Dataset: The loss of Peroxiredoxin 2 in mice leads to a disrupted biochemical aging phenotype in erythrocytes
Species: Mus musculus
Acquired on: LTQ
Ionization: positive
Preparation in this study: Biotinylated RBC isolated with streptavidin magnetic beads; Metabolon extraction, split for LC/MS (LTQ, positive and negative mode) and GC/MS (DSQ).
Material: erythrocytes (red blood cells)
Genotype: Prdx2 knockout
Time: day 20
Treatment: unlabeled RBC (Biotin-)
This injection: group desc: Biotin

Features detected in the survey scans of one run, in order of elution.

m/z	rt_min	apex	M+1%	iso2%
502.6	5.70	3.8e4	-	-
316.2	5.70	2.3e4	-	-
378.3	5.70	2.2e4	-	-
351.3	5.70	2.2e4	-	-
347.3	5.70	2.1e4	-	-
493.2	5.70	2.1e4	-	-
227.1	5.70	1.9e4	-	-
779.4	5.70	1.7e4	-	-
508.5	5.70	1.7e4	-	-
672.7	5.70	1.6e4	-	-
315.4	5.70	1.5e4	-	-
513.0	5.70	1.3e4	-	-
586.4	5.70	1.2e4	-	-
854.4	5.71	6.6e4	85	-
856.5	5.71	5.3e4	66	-
346.2	5.71	4.5e4	-	-
836.4	5.71	4.4e4	-	-
492.2	5.71	3.3e4	-	-
820.4	5.71	2.9e4	-	-
487.6	5.71	2.9e4	-	-
868.2	5.71	2.5e4	-	-
788.5	5.71	2.4e4	-	-
513.4	5.71	2.3e4	-	-
670.6	5.71	2.2e4	-	-
467.4	5.71	1.9e4	-	-
677.6	5.71	1.7e4	-	-
505.5	5.71	1.6e4	-	-
305.3	5.71	1.5e4	-	-
303.4	5.71	1.4e4	-	-
591.3	5.71	1.3e4	-	-
261.3	5.71	1.3e4	-	-
406.4	5.72	5.1e4	-	-
431.3	5.72	4.3e4	-	-
385.3	5.72	4.0e4	-	-
817.6	5.72	3.6e4	-	-
442.3	5.72	3.3e4	-	-
858.5	5.72	3.1e4	83	-
742.6	5.72	2.7e4	-	-
850.6	5.72	2.6e4	-	-
797.4	5.72	2.5e4	-	-
379.3	5.72	2.5e4	-	-
730.7	5.72	2.4e4	-	-
891.1	5.72	2.4e4	-	-
851.8	5.72	2.3e4	-	-
864.9	5.72	2.3e4	-	-
592.3	5.72	2.0e4	-	-
776.2	5.72	2.0e4	-	-
770.3	5.72	2.0e4	-	-
849.7	5.72	1.9e4	-	-
861.5	5.72	1.8e4	-	-
721.5	5.72	1.8e4	-	-
690.4	5.72	1.8e4	-	-
881.6	5.72	1.8e4	-	-
348.3	5.72	1.7e4	-	-
531.3	5.72	1.3e4	-	-
516.2	5.72	1.3e4	-	-
802.4	5.72	5.8e4	-	-
384.3	5.72	4.2e4	-	-
751.4	5.72	3.4e4	-	-
778.1	5.72	3.2e4	-	-
917.1	5.72	2.1e4	-	-
889.6	5.72	1.8e4	-	-
460.2	5.72	1.6e4	-	-
448.3	5.72	1.4e4	-	-
892.5	5.72	1.2e4	-	-
128.2	5.72	1.2e4	-	-
801.6	5.73	5.4e4	-	-
310.4	5.73	2.2e4	-	-
568.3	5.73	1.6e4	-	-
294.2	5.73	1.4e4	-	-
628.4	5.73	1.3e4	-	-
900.0	5.73	1.1e4	-	-
553.4	5.74	7.4e4	-	-
530.7	5.74	4.0e4	-	-
589.9	5.74	2.4e4	-	-
633.7	5.74	2.0e4	-	-
214.2	5.74	1.7e4	-	-
798.5	5.74	3.5e4	60	-
780.5	5.74	2.9e4	-	-
860.5	5.74	2.8e4	-	-
421.2	5.74	2.3e4	-	-
848.6	5.74	2.0e4	-	-
772.2	5.74	1.8e4	-	-
870.2	5.74	1.7e4	-	-
555.6	5.74	1.7e4	-	-
438.4	5.74	1.4e4	-	-
886.0	5.74	1.2e4	-	-
720.4	5.74	1.2e4	-	-
501.6	5.75	6.3e4	-	-
399.2	5.75	4.1e4	-	-
439.7	5.75	3.1e4	-	-
496.4	5.75	3.0e4	-	-
415.3	5.75	2.6e4	-	-
342.0	5.75	2.4e4	-	-
774.0	5.75	1.8e4	-	-
368.2	5.76	4.0e4	-	-
362.2	5.76	3.0e4	-	-
367.3	5.76	2.9e4	-	-
823.5	5.76	2.6e4	-	-
664.6	5.76	1.8e4	-	-
665.6	5.76	1.8e4	-	-
567.5	5.76	1.8e4	-	-
465.5	5.76	1.5e4	-	-
705.5	5.76	1.4e4	-	-
905.6	5.76	1.3e4	-	-
818.5	5.76	5.3e4	67	-
842.5	5.76	4.4e4	-	-
829.5	5.76	4.3e4	-	-
343.1	5.76	2.6e4	-	-
803.3	5.76	2.1e4	-	-
314.2	5.76	2.1e4	-	-
845.5	5.76	1.8e4	-	-
451.2	5.76	1.6e4	-	-
286.4	5.76	1.4e4	-	-
410.9	5.77	6.5e4	-	-
335.3	5.77	2.1e4	-	-
822.7	5.77	1.9e4	-	-
276.1	5.77	1.3e4	-	-
343.9	5.78	7.9e4	-	-
445.4	5.78	5.6e4	30	-
830.6	5.78	4.5e4	-	-
824.5	5.78	3.5e4	-	-
809.4	5.78	3.4e4	-	-
423.2	5.78	3.4e4	-	-
365.3	5.78	2.7e4	-	-
364.2	5.78	2.4e4	-	-
373.3	5.78	2.3e4	-	-
321.3	5.78	2.1e4	-	-
777.0	5.78	1.9e4	-	-
312.4	5.78	1.7e4	-	-
494.2	5.78	1.7e4	-	-
884.2	5.78	1.7e4	-	-
681.5	5.78	1.6e4	-	-
301.2	5.78	1.5e4	-	-
257.5	5.78	1.3e4	-	-
319.6	5.78	1.3e4	-	-
674.0	5.78	1.2e4	-	-
488.2	5.78	1.2e4	-	-
482.0	5.78	5.6e4	-	-
386.3	5.78	4.0e4	-	-
103.2	5.78	3.0e4	-	-
337.3	5.78	2.5e4	-	-
565.7	5.78	1.8e4	-	-
429.4	5.78	1.2e4	-	-
824.9	5.79	3.5e4	-	-
349.3	5.79	2.6e4	-	-
273.2	5.79	2.3e4	-	-
230.2	5.79	1.8e4	-	-
176.1	5.79	1.8e4	-	-
580.3	5.79	1.3e4	-	-
222.3	5.79	1.2e4	-	-
346.4	5.79	1.2e4	-	-
264.2	5.79	1.2e4	-	-
587.6	5.79	1.2e4	-	-
152.1	5.80	7.2e4	-	-
585.0	5.80	3.2e4	-	-
336.8	5.80	3.2e4	-	-
842.7	5.80	2.3e4	-	-
267.3	5.80	1.3e4	-	-
480.4	5.80	1.3e4	-	-
467.2	5.80	5.9e4	49	-
862.4	5.80	1.6e4	-	-
718.3	5.81	7.3e4	56	29
870.9	5.81	3.0e4	-	-
585.3	5.81	2.8e4	-	-
243.2	5.81	1.8e4	-	-
259.2	5.81	1.7e4	-	-
346.1	5.81	1.6e4	-	-
298.2	5.81	1.6e4	-	-
577.5	5.81	1.4e4	-	-
289.2	5.81	1.3e4	-	-
226.2	5.81	1.3e4	-	-
529.4	5.81	1.2e4	-	-
868.6	5.82	7.9e4	40	-
874.5	5.82	2.8e4	-	-
495.6	5.82	2.7e4	-	-
872.4	5.82	2.3e4	-	-
532.1	5.82	2.3e4	-	-
257.2	5.82	2.1e4	-	-
880.4	5.82	1.5e4	-	-
341.3	5.82	1.5e4	-	-
314.2	5.82	1.4e4	-	-
219.2	5.82	1.3e4	-	-
214.4	5.82	1.3e4	-	-
826.5	5.82	6.9e4	-	-
853.3	5.82	3.9e4	-	-
844.5	5.82	3.4e4	-	-
807.6	5.82	3.2e4	-	-
818.8	5.82	2.2e4	-	-
252.2	5.82	1.2e4	-	-
501.7	5.83	4.7e4	-	-
168.1	5.83	4.6e4	-	-
124.1	5.83	3.4e4	-	-
278.4	5.83	2.5e4	-	-
882.9	5.83	2.4e4	-	-
817.9	5.83	1.9e4	-	-
586.7	5.83	1.8e4	-	-
253.2	5.83	1.7e4	-	-
258.2	5.83	1.6e4	-	-
899.4	5.83	1.3e4	-	-
677.1	5.83	1.2e4	-	-
238.1	5.83	1.2e4	-	-
730.4	5.83	1.1e4	-	-
206.2	5.84	4.2e4	-	-
171.2	5.84	3.6e4	-	-
454.9	5.84	3.4e4	-	-
672.2	5.84	3.3e4	-	-
223.2	5.84	2.5e4	-	-
247.1	5.84	1.9e4	-	-
642.4	5.84	1.8e4	-	-
288.1	5.84	1.6e4	-	-
891.4	5.84	1.4e4	-	-
904.2	5.84	1.2e4	-	-
317.2	5.84	1.2e4	-	-
233.4	5.84	1.1e4	-	-
375.3	5.84	7.5e4	-	-
604.6	5.84	4.8e4	-	-
435.5	5.84	4.2e4	-	-
538.4	5.84	3.4e4	46	-
689.8	5.84	2.6e4	-	-
903.7	5.84	2.4e4	-	-
866.7	5.84	2.2e4	-	-
228.2	5.84	2.0e4	-	-
764.5	5.84	1.9e4	-	-
884.6	5.84	1.5e4	-	-
430.2	5.84	1.5e4	-	-
477.8	5.85	4.6e4	-	-
897.5	5.85	4.5e4	-	-
435.0	5.85	2.8e4	-	-
160.3	5.85	2.7e4	-	-
873.5	5.85	2.5e4	-	-
735.6	5.85	1.5e4	60	-
721.6	5.85	1.1e4	-	-
908.6	5.85	1.1e4	-	-
374.0	5.86	5.2e4	-	-
208.2	5.86	4.3e4	-	-
327.2	5.86	3.0e4	-	-
870.0	5.86	3.0e4	-	-
373.3	5.86	2.7e4	-	-
357.2	5.86	2.3e4	-	-
211.2	5.86	2.2e4	-	-
554.5	5.86	2.2e4	-	-
610.0	5.86	2.2e4	-	-
598.5	5.86	2.0e4	-	-
660.1	5.86	1.8e4	-	-
913.5	5.86	1.8e4	-	-
302.2	5.86	1.6e4	-	-
866.3	5.86	1.5e4	-	-
286.3	5.86	1.5e4	-	-
612.2	5.86	1.4e4	-	-
512.4	5.86	1.4e4	-	-
295.2	5.86	1.3e4	-	-
231.2	5.86	1.3e4	-	-
411.2	5.86	8.8e4	-	-
284.4	5.86	6.1e4	-	-
900.2	5.86	5.1e4	-	-
807.9	5.86	4.1e4	-	-
445.3	5.86	4.0e4	-	-
129.1	5.86	4.0e4	-	-
377.2	5.86	3.9e4	-	-
770.4	5.86	3.6e4	-	-
605.5	5.86	3.5e4	61	-
625.8	5.86	3.1e4	-	-
217.1	5.86	3.1e4	-	-
224.1	5.86	2.9e4	-	-
822.5	5.86	2.7e4	-	-
864.7	5.86	2.5e4	-	-
901.6	5.86	2.5e4	-	-
743.4	5.86	2.4e4	-	-
280.2	5.86	2.2e4	-	-
194.3	5.86	2.2e4	-	-
673.2	5.86	2.2e4	-	-
855.6	5.86	2.2e4	-	-
268.2	5.86	2.1e4	-	-
883.4	5.86	1.9e4	-	-
904.7	5.86	1.8e4	-	-
306.4	5.86	1.7e4	-	-
358.1	5.86	1.7e4	-	-
311.3	5.86	1.6e4	-	-
678.1	5.86	1.4e4	-	-
885.5	5.86	1.2e4	-	-
543.4	5.86	1.2e4	-	-
562.3	5.86	1.2e4	-	-
412.0	5.87	9.1e4	-	-
426.1	5.87	7.8e4	-	-
601.6	5.87	6.3e4	-	-
826.8	5.87	4.7e4	66	-
431.3	5.87	4.1e4	-	-
433.4	5.87	3.8e4	-	-
648.3	5.87	3.8e4	46	-
390.4	5.87	3.7e4	-	-
427.4	5.87	3.6e4	-	-
376.3	5.87	3.4e4	-	-
785.9	5.87	2.8e4	-	-
285.3	5.87	2.2e4	-	-
338.0	5.87	2.2e4	-	-
461.4	5.87	2.1e4	-	-
319.3	5.87	1.9e4	-	-
158.2	5.87	1.7e4	-	-
236.1	5.87	1.7e4	-	-
296.6	5.87	1.6e4	-	-
221.1	5.87	1.5e4	-	-
562.7	5.87	1.3e4	-	-
254.1	5.87	1.3e4	-	-
906.1	5.87	1.2e4	-	-
420.1	5.88	6.2e4	-	-
579.5	5.88	4.8e4	32	-
868.2	5.88	4.8e4	-	-
623.7	5.88	4.6e4	-	-
867.1	5.88	4.2e4	-	-
362.2	5.88	3.2e4	-	-
829.9	5.88	3.1e4	-	-
466.3	5.88	3.0e4	-	-
848.4	5.88	2.8e4	-	-
437.1	5.88	2.6e4	-	-
403.4	5.88	2.5e4	-	-
104.2	5.88	2.5e4	-	-
929.0	5.88	2.4e4	-	-
515.6	5.88	2.2e4	-	-
459.3	5.88	2.0e4	-	-
322.4	5.88	1.8e4	-	-
267.3	5.88	1.8e4	-	-
218.1	5.88	1.7e4	-	-
424.1	5.88	1.7e4	-	-
607.6	5.88	1.6e4	-	-
272.2	5.88	1.6e4	-	-
479.0	5.88	1.5e4	-	-
697.5	5.88	1.5e4	-	-
495.9	5.88	1.5e4	-	-
416.3	5.88	1.5e4	-	-
859.3	5.88	1.4e4	-	-
381.3	5.88	1.4e4	-	-
636.3	5.88	1.4e4	-	-
222.4	5.88	1.3e4	-	-
786.6	5.88	9.3e4	49	-
149.0	5.88	5.1e4	-	-
867.7	5.88	4.8e4	-	-
510.3	5.88	3.4e4	53	-
172.3	5.88	2.9e4	-	-
245.2	5.88	2.7e4	-	-
898.7	5.88	2.6e4	-	-
471.4	5.88	2.6e4	-	-
857.5	5.88	2.3e4	-	-
239.2	5.88	2.2e4	-	-
235.1	5.88	1.9e4	-	-
468.0	5.88	1.8e4	-	-
380.2	5.88	1.7e4	-	-
276.1	5.88	1.5e4	-	-
566.2	5.88	1.5e4	-	-
903.1	5.88	1.5e4	-	-
929.4	5.88	1.5e4	-	-
666.0	5.88	1.5e4	-	-
137.2	5.88	1.4e4	-	-
614.3	5.88	1.4e4	-	-
572.4	5.88	1.3e4	-	-
600.1	5.88	1.2e4	-	-
752.4	5.88	1.2e4	-	-
535.7	5.89	4.3e4	-	-
425.5	5.89	3.4e4	-	-
383.4	5.89	3.2e4	-	-
926.6	5.89	3.2e4	-	-
675.3	5.89	3.1e4	-	-
880.1	5.89	2.4e4	-	-
754.1	5.89	2.4e4	-	-
368.4	5.89	2.3e4	-	-
178.1	5.89	2.2e4	-	-
537.6	5.89	2.0e4	-	-
582.4	5.89	1.8e4	-	-
518.9	5.89	1.7e4	-	-
628.6	5.89	1.6e4	-	-
843.3	5.89	1.5e4	70	-
431.6	5.89	1.4e4	-	-
875.5	5.89	1.3e4	-	-
635.1	5.89	1.3e4	-	-
658.6	5.89	1.2e4	-	-
436.1	5.90	5.6e4	-	-
464.0	5.90	5.1e4	-	-
818.4	5.90	4.1e4	-	-
817.5	5.90	3.5e4	-	-
387.3	5.90	3.0e4	-	-
147.2	5.90	2.7e4	-	-
911.6	5.90	2.5e4	-	-
477.5	5.90	2.3e4	-	-
476.3	5.90	1.7e4	-	-
746.5	5.90	1.6e4	-	-
773.1	5.90	1.6e4	-	-
674.4	5.90	1.6e4	-	-
720.5	5.90	1.2e4	-	-
516.5	5.90	1.2e4	-	-
303.3	5.90	1.2e4	-	-
438.6	5.90	1.2e4	-	-
747.1	5.90	1.1e4	-	-
630.2	5.90	1.1e4	-	-
334.2	5.90	1.1e4	-	-
486.4	5.90	1.1e4	-	-
807.0	5.91	9.0e4	-	-
795.3	5.91	7.7e4	-	-
503.4	5.91	6.5e4	36	-
825.8	5.91	6.3e4	-	-
195.0	5.91	4.5e4	-	-
